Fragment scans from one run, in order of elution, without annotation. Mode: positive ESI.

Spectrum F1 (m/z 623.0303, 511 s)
#mass, I(rel)
331.958, 142
393.973, 268
413.977, 162
415.975, 146
455.991, 206
475.995, 256
477.990, 430
540.007, 999
558.018, 324
623.032, 959

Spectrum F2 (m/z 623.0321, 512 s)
#mass, I(rel)
393.972, 210
413.978, 151
415.975, 149
455.988, 224
475.997, 220
477.992, 408
540.008, 999
541.012, 136
558.020, 340
623.035, 901

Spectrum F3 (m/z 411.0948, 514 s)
#mass, I(rel)
135.076, 39
174.971, 47
225.057, 93
226.043, 107
227.040, 138
228.048, 49
301.056, 38
302.060, 41
371.167, 35
411.095, 999

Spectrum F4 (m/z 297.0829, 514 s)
#mass, I(rel)
225.043, 443
226.043, 91
227.021, 88
265.021, 181
267.000, 496
268.001, 150
281.056, 241
283.032, 999
284.031, 307
285.028, 103

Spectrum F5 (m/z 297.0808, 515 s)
#mass, I(rel)
225.046, 278
226.048, 130
265.023, 87
267.002, 407
267.995, 161
281.053, 179
282.056, 97
283.031, 999
284.029, 175
285.026, 107

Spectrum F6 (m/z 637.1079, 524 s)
#mass, I(rel)
217.080, 50
229.051, 60
232.980, 48
286.994, 48
321.240, 65
336.102, 49
533.791, 51
637.111, 999

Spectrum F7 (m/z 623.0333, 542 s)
#mass, I(rel)
331.954, 98
393.970, 219
413.977, 143
415.973, 145
455.986, 176
475.993, 221
477.989, 375
540.006, 999
558.016, 322
623.032, 876

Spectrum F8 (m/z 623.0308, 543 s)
#mass, I(rel)
331.953, 115
393.969, 221
413.975, 169
415.971, 147
455.987, 214
475.993, 237
477.990, 402
540.006, 999
558.016, 323
623.031, 792

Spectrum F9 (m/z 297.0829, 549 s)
#mass, I(rel)
225.042, 380
227.029, 60
265.022, 205
266.996, 430
268.000, 105
268.996, 60
281.049, 306
283.030, 999
284.026, 323
285.034, 130

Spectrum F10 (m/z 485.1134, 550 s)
#mass, I(rel)
223.064, 68
224.066, 32
225.054, 122
226.044, 98
227.042, 158
299.066, 76
300.065, 75
301.060, 235
302.062, 74
485.115, 999

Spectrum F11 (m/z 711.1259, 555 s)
#mass, I(rel)
225.039, 60
355.071, 42
361.025, 70
415.039, 38
420.987, 37
457.239, 38
617.474, 39
708.497, 61
709.172, 51
711.125, 999

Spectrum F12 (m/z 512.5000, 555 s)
#mass, I(rel)
102.092, 64
138.910, 46
256.263, 999
257.264, 250
258.271, 60
274.273, 63
283.264, 814
284.263, 187
305.240, 60
512.498, 352

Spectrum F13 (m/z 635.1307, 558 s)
#mass, I(rel)
116.067, 69
223.061, 87
224.064, 86
287.016, 68
299.065, 188
300.071, 56
301.061, 191
357.067, 201
375.075, 52
635.136, 999

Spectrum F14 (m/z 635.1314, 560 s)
#mass, I(rel)
223.063, 130
224.062, 72
225.031, 63
299.066, 67
300.075, 64
301.062, 146
303.017, 63
355.067, 63
357.076, 78
635.134, 999

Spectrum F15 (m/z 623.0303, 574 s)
#mass, I(rel)
331.954, 151
393.970, 278
413.980, 182
415.974, 163
455.990, 227
475.993, 286
477.990, 477
540.010, 999
558.022, 386
623.035, 863

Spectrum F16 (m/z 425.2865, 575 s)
#mass, I(rel)
123.062, 565
180.105, 517
189.169, 592
233.203, 565
234.111, 592
241.083, 572
279.116, 620
315.107, 599
324.324, 999
324.357, 572

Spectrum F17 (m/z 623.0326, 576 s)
#mass, I(rel)
331.951, 147
393.966, 251
413.979, 163
415.971, 156
455.982, 189
475.991, 235
477.982, 420
539.999, 999
540.995, 124
558.009, 369

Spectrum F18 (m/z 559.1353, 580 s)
#mass, I(rel)
223.067, 151
225.057, 164
226.047, 107
227.045, 141
285.019, 99
287.011, 101
299.065, 123
301.061, 174
357.070, 140
559.142, 999

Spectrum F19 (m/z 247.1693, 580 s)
#mass, I(rel)
107.058, 90
124.085, 999
125.095, 130
148.086, 345
153.091, 73
154.076, 79
163.097, 73
165.112, 121
166.115, 91
189.114, 85

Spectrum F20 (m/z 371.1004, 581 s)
#mass, I(rel)
167.062, 193
169.040, 130
267.004, 335
268.981, 271
283.033, 133
285.017, 999
286.018, 297
299.069, 600
300.072, 124
303.026, 396

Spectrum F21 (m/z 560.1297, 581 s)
#mass, I(rel)
223.065, 649
224.059, 797
225.051, 999
226.042, 390
227.035, 502
287.014, 982
300.059, 390
301.061, 607
302.067, 612
358.075, 602

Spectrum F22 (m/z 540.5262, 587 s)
#mass, I(rel)
256.264, 743
257.268, 160
282.278, 563
283.267, 316
284.264, 221
284.292, 623
285.300, 150
311.293, 999
312.287, 180
540.533, 657

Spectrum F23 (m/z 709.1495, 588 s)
#mass, I(rel)
223.062, 138
225.040, 85
225.058, 131
299.068, 84
355.068, 238
357.067, 244
359.037, 89
360.030, 93
429.094, 101
709.150, 999

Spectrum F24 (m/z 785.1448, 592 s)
#mass, I(rel)
223.061, 49
224.061, 53
355.075, 54
357.060, 44
359.030, 51
360.031, 79
361.030, 115
371.107, 65
415.044, 44
785.146, 999

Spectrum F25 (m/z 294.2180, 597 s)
#mass, I(rel)
108.061, 103
125.070, 136
193.130, 132
221.166, 331
247.151, 101
248.150, 160
249.159, 999
250.159, 231
292.206, 149
294.218, 354

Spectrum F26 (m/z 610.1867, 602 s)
#mass, I(rel)
167.059, 523
239.097, 815
285.013, 572
286.008, 200
299.065, 600
303.022, 353
355.068, 999
356.071, 421
357.061, 348
418.996, 362

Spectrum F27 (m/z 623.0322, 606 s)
#mass, I(rel)
393.967, 234
413.976, 151
415.971, 140
455.984, 201
475.994, 230
477.987, 361
540.006, 999
541.010, 139
558.015, 353
623.036, 849

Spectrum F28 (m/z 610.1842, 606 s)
#mass, I(rel)
167.057, 425
239.097, 782
240.095, 153
285.011, 473
299.062, 628
303.023, 173
355.072, 999
356.074, 353
357.064, 182
418.996, 183

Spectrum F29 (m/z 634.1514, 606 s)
#mass, I(rel)
223.061, 140
225.056, 163
227.041, 116
287.004, 138
301.061, 173
356.073, 149
357.069, 227
358.070, 262
359.064, 144
634.155, 999

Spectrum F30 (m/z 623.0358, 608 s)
#mass, I(rel)
331.956, 134
393.969, 266
413.976, 134
415.970, 159
455.984, 239
475.992, 255
477.988, 433
540.004, 999
541.004, 140
558.007, 355

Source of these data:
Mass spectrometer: maXis
Sample: run type: blank; method: C18 reversed phase, maXis Q-TOF, ESI positive
Title: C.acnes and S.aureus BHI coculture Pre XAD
